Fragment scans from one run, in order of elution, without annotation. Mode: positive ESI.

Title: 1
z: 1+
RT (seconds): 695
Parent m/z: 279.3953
mz        I
149.118   51
173.206   4
201.137   18
202.179   2
205.205   16
215.086   2
219.120   100
243.163   3
247.118   2
261.148   1
262.210   2

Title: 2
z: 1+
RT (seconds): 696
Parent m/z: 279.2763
mz        I
149.132   48
171.023   2
197.117   1
201.148   23
205.068   39
215.242   2
219.137   100
220.054   4
223.061   3
235.086   2
243.278   9
261.305   4

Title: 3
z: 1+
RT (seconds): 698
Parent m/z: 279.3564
mz        I
149.128   77
167.054   5
173.148   2
187.085   2
197.023   6
201.118   22
201.233   2
204.023   3
205.134   30
211.086   3
219.150   100
223.147   1
233.024   2
237.961   3
243.247   10
246.211   4
261.194   9

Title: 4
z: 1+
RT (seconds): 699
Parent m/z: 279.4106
mz        I
142.083   4
149.086   91
165.179   2
173.055   2
201.106   25
205.155   28
215.211   9
219.109   100
231.061   1
242.023   4
245.117   3
261.315   6

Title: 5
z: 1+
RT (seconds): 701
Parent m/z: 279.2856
mz        I
93.117    2
113.053   1
149.146   100
167.115   2
183.055   5
201.117   22
205.145   24
219.099   91
223.174   8
225.215   3
237.961   6
243.072   8
261.232   4

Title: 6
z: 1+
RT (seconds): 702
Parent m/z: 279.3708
mz        I
119.991   1
135.117   2
149.136   70
191.088   3
201.171   23
205.117   31
219.153   100
220.242   2
223.091   2
235.273   4
243.233   3
261.211   5

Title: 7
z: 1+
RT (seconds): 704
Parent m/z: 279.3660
mz        I
149.110   35
167.057   1
201.146   20
205.143   25
214.929   1
215.195   5
219.152   100
237.263   3
261.114   7

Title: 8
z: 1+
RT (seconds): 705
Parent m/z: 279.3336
mz        I
149.120   68
173.180   2
191.120   3
195.086   3
201.129   21
205.141   71
219.106   100
220.085   2
222.929   1
233.179   3
237.210   3
242.836   5
258.931   2
261.236   5
269.117   8

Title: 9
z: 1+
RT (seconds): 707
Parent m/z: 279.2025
mz        I
149.123   55
158.992   3
187.023   1
193.148   4
201.109   15
205.066   25
205.202   5
215.179   2
219.119   100
223.117   2
243.242   2
252.273   3
261.117   2
273.836   1

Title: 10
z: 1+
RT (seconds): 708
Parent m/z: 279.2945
mz        I
149.103   52
201.140   7
205.227   6
219.164   100
223.273   2
260.117   3
261.168   11

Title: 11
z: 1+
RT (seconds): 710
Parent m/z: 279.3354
mz        I
139.178   2
149.128   42
201.118   10
205.128   14
215.054   4
219.095   100
223.200   2
237.961   2
261.212   13

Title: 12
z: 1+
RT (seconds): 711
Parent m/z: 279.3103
mz        I
149.149   64
191.179   6
201.123   12
205.061   35
214.992   7
219.140   100
237.927   6
243.211   6
261.304   4

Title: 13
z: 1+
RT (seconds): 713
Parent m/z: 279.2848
mz        I
149.101   61
197.241   1
201.139   26
205.130   11
219.122   100
222.804   3
233.179   4
237.273   5

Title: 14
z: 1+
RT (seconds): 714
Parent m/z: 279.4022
mz        I
129.117   3
149.159   55
175.211   2
201.115   21
205.092   23
214.775   7
215.210   8
219.156   100
221.179   2
223.117   3
243.054   4
261.161   3

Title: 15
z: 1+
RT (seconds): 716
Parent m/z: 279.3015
mz        I
145.180   1
149.129   58
173.179   2
191.167   2
201.094   18
205.140   19
215.086   1
219.151   100
220.085   4
233.273   3
243.193   7
255.934   2
256.929   2

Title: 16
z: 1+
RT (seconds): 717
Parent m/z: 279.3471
mz        I
149.138   50
167.150   2
187.204   2
195.242   3
201.123   8
205.153   16
219.135   100
223.117   3
243.148   2
250.210   1
261.220   6

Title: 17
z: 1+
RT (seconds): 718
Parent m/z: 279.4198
mz        I
149.090   38
201.096   13
205.053   21
215.234   3
219.134   100
223.070   2
243.097   1
261.211   1

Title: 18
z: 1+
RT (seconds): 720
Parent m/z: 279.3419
mz        I
149.106   31
163.148   3
201.065   14
205.046   21
219.117   100
237.242   3
238.055   3
243.241   3

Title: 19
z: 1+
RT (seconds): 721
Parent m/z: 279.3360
mz        I
149.127   57
167.161   2
186.992   3
187.222   2
201.155   19
203.180   3
205.149   29
215.242   1
219.083   100
223.210   1
263.054   1

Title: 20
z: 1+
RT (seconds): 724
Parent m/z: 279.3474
mz        I
116.117   3
149.106   50
165.179   2
191.211   4
201.078   11
204.802   3
205.152   30
219.146   100
251.304   2
261.117   6

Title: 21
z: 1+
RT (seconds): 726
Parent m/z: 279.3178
mz        I
108.148   3
149.104   76
191.023   4
197.242   2
201.063   18
205.172   35
215.185   1
219.119   100
220.210   3
221.210   1
223.211   2
233.241   2
243.210   1
261.212   6

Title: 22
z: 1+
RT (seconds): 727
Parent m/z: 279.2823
mz        I
149.113   32
151.179   4
162.055   4
167.187   3
201.108   19
205.074   27
219.134   100
223.116   2
247.179   2

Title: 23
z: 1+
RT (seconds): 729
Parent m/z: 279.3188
mz        I
149.111   30
201.131   21
205.101   19
219.145   100
223.148   3
243.179   2
261.092   2

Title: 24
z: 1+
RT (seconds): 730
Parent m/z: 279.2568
mz        I
149.130   43
167.206   2
201.119   10
203.054   2
205.094   23
219.126   100
221.210   1
223.063   4
233.085   1

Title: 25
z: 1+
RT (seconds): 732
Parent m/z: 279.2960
mz        I
131.117   2
141.147   1
149.141   70
201.095   12
205.116   23
219.122   100
223.237   6
231.273   2
233.211   3
261.236   7
263.211   4

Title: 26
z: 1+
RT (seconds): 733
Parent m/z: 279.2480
mz        I
149.115   32
173.180   3
179.087   3
191.117   2
193.148   1
201.132   16
204.833   9
205.178   14
219.105   100
223.157   6
247.179   2

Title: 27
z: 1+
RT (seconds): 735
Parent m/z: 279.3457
mz        I
149.145   60
167.054   3
201.143   28
205.084   27
219.128   100
222.023   1
244.179   3
251.180   7
260.304   3
261.264   6

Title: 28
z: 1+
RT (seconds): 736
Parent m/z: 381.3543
mz        I
163.164   9
169.194   21
173.210   19
179.146   18
181.154   34
187.165   14
193.229   12
197.225   46
199.197   26
201.148   32
205.179   9
215.160   83
225.130   34
229.148   10
233.212   22
243.174   100
247.141   25
257.176   20
261.172   81
275.197   39
279.168   8
293.192   18

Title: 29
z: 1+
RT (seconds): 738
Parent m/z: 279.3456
mz        I
139.180   2
149.095   53
167.117   2
187.179   2
201.087   18
205.130   23
219.100   100
243.211   3
261.211   2

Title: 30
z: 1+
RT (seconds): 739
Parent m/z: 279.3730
mz        I
149.132   35
154.180   2
167.053   1
201.135   24
205.153   13
215.211   2
219.123   100
233.179   4
261.260   4

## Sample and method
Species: Chlosyne lacinia
Study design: Plant-insect interaction between Tithonia diversifolia and the butterfly Chlosyne lacinia was profiled by untargeted LC-MS/MS. Extracts of plant leaves and of insect feces, larvae, pupae, butterflies and eggs were compared to follow how plant metabolites are processed.
Preparation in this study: Freeze-dried samples extracted with MeOH:H2O 7:3 with hydrocortisone internal standard; C18 column, water/acetonitrile with 0.1% formic acid gradient; Bruker amaZon SL ion trap, positive mode.
Sample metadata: method: positive mode, ion trap; material: larvae; extract: methanol:water 7:3
Study: C.lacinia e T. diversifolia
Tags: LC-MS, Chlosyne lacinia, Tithonia diversifolia
